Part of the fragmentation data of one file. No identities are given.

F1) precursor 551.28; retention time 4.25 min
	379.07; 590
	251.15; 563
	220.09; 999
	220.07; 712
	158.47; 636
	143.55; 571
	82.16; 550
	71.56; 561
	70.02; 580
	69.37; 530
	53.34; 536

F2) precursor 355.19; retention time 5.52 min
	304.25; 999
	218.87; 636
	217.83; 399
	161.46; 473
	145.98; 483
	145.10; 430
	97.37; 454
	95.57; 474
	81.07; 520
	71.25; 442
	57.01; 492
	52.91; 526

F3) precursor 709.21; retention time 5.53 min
	433.41; 524
	432.89; 499
	357.39; 566
	220.07; 999
	197.44; 548
	139.72; 610
	131.05; 677
	86.70; 580
	78.94; 476
	76.78; 486
	58.96; 545
	56.34; 584

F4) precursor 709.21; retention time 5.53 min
	630.52; 114
	591.12; 121
	505.15; 928
	499.38; 116
	463.14; 999
	445.12; 494
	342.44; 108
	304.27; 152
	297.07; 707
	239.03; 104
	185.62; 113
	101.00; 102

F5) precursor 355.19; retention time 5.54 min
	355.19; 999
	312.73; 55
	226.52; 50
	216.53; 59
	216.50; 264
	177.52; 53
	169.01; 51
	101.18; 55
	68.06; 48
	53.57; 49
	52.10; 55

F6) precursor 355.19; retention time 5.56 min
	355.19; 999
	347.72; 120
	308.90; 132
	220.07; 152
	167.95; 120
	131.05; 680
	109.49; 112
	89.18; 104
	76.14; 115
	71.53; 111
	69.96; 105
	55.22; 124
	50.85; 131

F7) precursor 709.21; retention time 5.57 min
	505.23; 37
	505.15; 999
	487.14; 142
	463.13; 37
	427.11; 33
	375.10; 141
	357.09; 267
	339.08; 125
	315.08; 104
	304.27; 36
	297.07; 652
	285.07; 362
	243.06; 103
	216.53; 109
	213.05; 179
	171.04; 50
	149.02; 87
	131.05; 943
	109.03; 50
	103.05; 116
	83.01; 109
	81.03; 28

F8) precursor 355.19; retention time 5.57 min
	275.19; 40
	249.06; 59
	178.33; 38
	161.03; 49
	156.93; 38
	131.05; 999
	112.45; 37
	109.03; 250
	103.05; 396
	81.07; 59
	81.03; 58
	56.54; 34
	53.18; 36

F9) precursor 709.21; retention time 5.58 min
	505.15; 999
	487.14; 79
	463.14; 28
	445.13; 24
	427.12; 20
	357.09; 78
	339.08; 22
	315.08; 22
	297.07; 143
	285.07; 102
	213.05; 28
	131.05; 30
	56.13; 31

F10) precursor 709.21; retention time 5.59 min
	505.15; 999
	487.14; 141
	463.14; 59
	445.12; 50
	427.11; 62
	375.11; 139
	357.09; 272
	339.08; 103
	315.08; 111
	297.07; 619
	285.07; 312
	243.06; 83
	213.05; 158
	171.04; 65
	153.03; 24
	149.02; 92
	131.05; 822
	109.03; 53
	103.05; 101
	83.01; 114
	56.13; 23

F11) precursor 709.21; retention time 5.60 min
	505.15; 999
	487.14; 80
	463.14; 141
	445.13; 39
	427.12; 25
	357.09; 78
	339.08; 24
	315.08; 30
	297.07; 167
	285.07; 110
	243.06; 22
	213.05; 33
	131.05; 36
	56.13; 30

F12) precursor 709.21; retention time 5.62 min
	505.15; 643
	487.14; 112
	463.14; 999
	445.13; 160
	427.12; 39
	375.11; 42
	357.10; 180
	339.09; 54
	333.09; 54
	315.08; 124
	297.07; 573
	285.07; 279
	243.06; 191
	220.06; 37
	213.05; 99
	171.04; 47
	149.02; 43
	131.05; 741
	109.03; 39
	103.05; 106
	87.48; 30
	83.01; 47
